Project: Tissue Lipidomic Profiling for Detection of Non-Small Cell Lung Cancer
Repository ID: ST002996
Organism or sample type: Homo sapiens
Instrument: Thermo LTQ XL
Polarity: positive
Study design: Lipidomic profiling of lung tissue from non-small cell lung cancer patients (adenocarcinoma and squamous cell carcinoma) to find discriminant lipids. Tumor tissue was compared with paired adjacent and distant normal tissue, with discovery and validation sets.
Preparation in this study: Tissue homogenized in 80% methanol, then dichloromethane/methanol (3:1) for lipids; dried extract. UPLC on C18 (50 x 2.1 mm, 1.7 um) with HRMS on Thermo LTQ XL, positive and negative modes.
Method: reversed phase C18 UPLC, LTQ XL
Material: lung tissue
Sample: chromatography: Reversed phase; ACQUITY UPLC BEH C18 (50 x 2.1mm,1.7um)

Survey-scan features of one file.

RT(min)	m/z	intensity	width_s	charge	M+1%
7.23	839.550	1.5e6	18	-	-
7.23	189.768	1.2e6	18	-	-
7.23	784.484	1.0e6	12	-	-
7.23	189.763	8.2e5	18	-	-
7.23	858.495	7.1e5	12	-	-
7.26	682.558	1.3e6	16	1	40
7.26	758.720	1.1e6	21	-	-
7.26	192.849	3.8e5	30	-	-
7.26	132.102	3.2e5	102	-	-
7.28	820.580	2.0e6	23	1	60
7.28	710.511	1.4e6	23	1	42
7.28	192.976	4.4e5	20	-	-
7.28	192.972	3.2e5	18	-	-
7.28	192.982	3.1e5	20	-	-
7.31	784.642	2.9e6	41	1	53
7.31	736.588	1.2e6	18	-	-
7.31	785.683	7.9e5	41	-	-
7.31	739.532	3.2e5	21	-	-
7.34	196.144	9.9e5	43	-	-
7.34	192.854	5.9e5	25	-	-
7.34	727.571	5.2e5	7	-	-
7.34	196.395	4.3e5	45	-	-
7.34	785.704	4.2e5	26	-	-
7.34	754.539	3.9e5	18	-	-
7.34	549.488	3.4e5	16	-	-
7.34	540.534	2.5e5	12	-	-
7.37	785.525	1.3e6	31	-	-
7.37	784.463	7.1e5	18	-	-
7.39	102.092	2.1e5	13	-	-
7.42	782.626	6.9e5	13	-	-
7.42	841.574	4.8e5	26	-	-
7.45	781.622	7.0e5	31	-	-
7.45	699.516	4.7e5	10	-	-
7.45	280.263	4.3e5	20	-	-
7.45	600.504	4.1e5	8	-	-
7.45	369.351	2.5e5	59	-	-
7.45	206.089	2.5e5	20	-	-
7.45	202.144	1.8e5	15	-	-
7.48	102.124	1.0e6	30	-	-
7.48	842.621	8.3e5	18	1	72
7.48	736.511	8.1e5	23	1	57
7.48	864.638	5.4e5	13	-	-
7.48	626.522	3.6e5	16	-	-
7.50	385.350	3.7e5	15	-	-
7.50	867.658	2.8e5	7	-	-
7.50	178.134	2.3e5	28	-	-
7.50	137.046	2.3e5	21	-	-
7.53	632.525	8.1e5	18	1	58
7.56	506.492	2.0e6	15	1	38
7.59	100.508	1.1e6	31	-	-
7.59	100.621	1.1e6	33	-	-
7.59	749.614	4.7e5	8	-	-
7.59	805.588	2.8e5	13	-	-
7.59	180.137	2.8e5	26	-	-
7.61	100.510	2.3e6	31	-	-
7.61	653.547	1.1e6	40	1	50
7.61	100.619	5.2e5	33	-	-
7.61	913.575	3.9e5	33	-	-
7.61	556.529	3.4e5	15	-	-
7.61	508.281	2.5e5	12	-	-
7.64	930.603	1.3e6	40	1	54
7.64	191.641	5.3e5	20	-	-
7.64	104.135	4.7e5	82	-	-
7.64	750.621	4.2e5	21	-	-
7.64	100.731	2.2e5	33	-	-
7.64	124.039	1.9e5	18	-	-
7.67	845.621	4.1e5	31	-	-
7.67	800.540	3.5e5	18	-	-
7.67	988.684	3.2e5	30	-	-
7.67	191.892	2.4e5	18	-	-
7.67	182.009	1.8e5	10	-	-
7.70	766.630	1.4e6	20	-	-
7.70	100.732	2.6e5	35	-	-
7.70	361.273	2.5e5	15	-	-
7.70	184.077	1.7e5	13	-	-
7.72	784.680	9.9e5	17	-	-
7.72	749.616	8.6e5	12	-	-
7.72	607.509	4.2e5	26	-	-
7.72	583.323	3.5e5	28	-	-
7.72	757.620	2.2e5	12	-	-
7.72	202.648	1.4e5	23	-	-
7.75	844.618	6.9e5	21	-	-
7.75	126.055	2.3e5	25	-	-
7.75	202.016	2.1e5	45	-	-
7.78	384.346	1.3e6	64	-	-
7.78	775.631	3.8e5	21	-	-
7.78	771.513	2.9e5	38	-	-
7.78	190.050	2.5e5	20	-	-
7.78	228.232	2.5e5	15	-	-
7.78	235.169	2.0e5	10	-	-
7.81	716.586	4.1e5	20	-	-
7.81	738.505	2.5e5	10	-	-
7.81	146.980	1.8e5	10	-	-
7.81	213.159	1.8e5	13	-	-
7.83	778.533	1.1e6	10	1	38
7.83	886.579	1.0e6	21	-	-
7.83	550.518	3.0e5	23	-	-
7.83	121.028	2.9e5	50	-	-
7.83	116.071	2.9e5	51	-	-
7.83	284.294	2.3e5	36	-	-
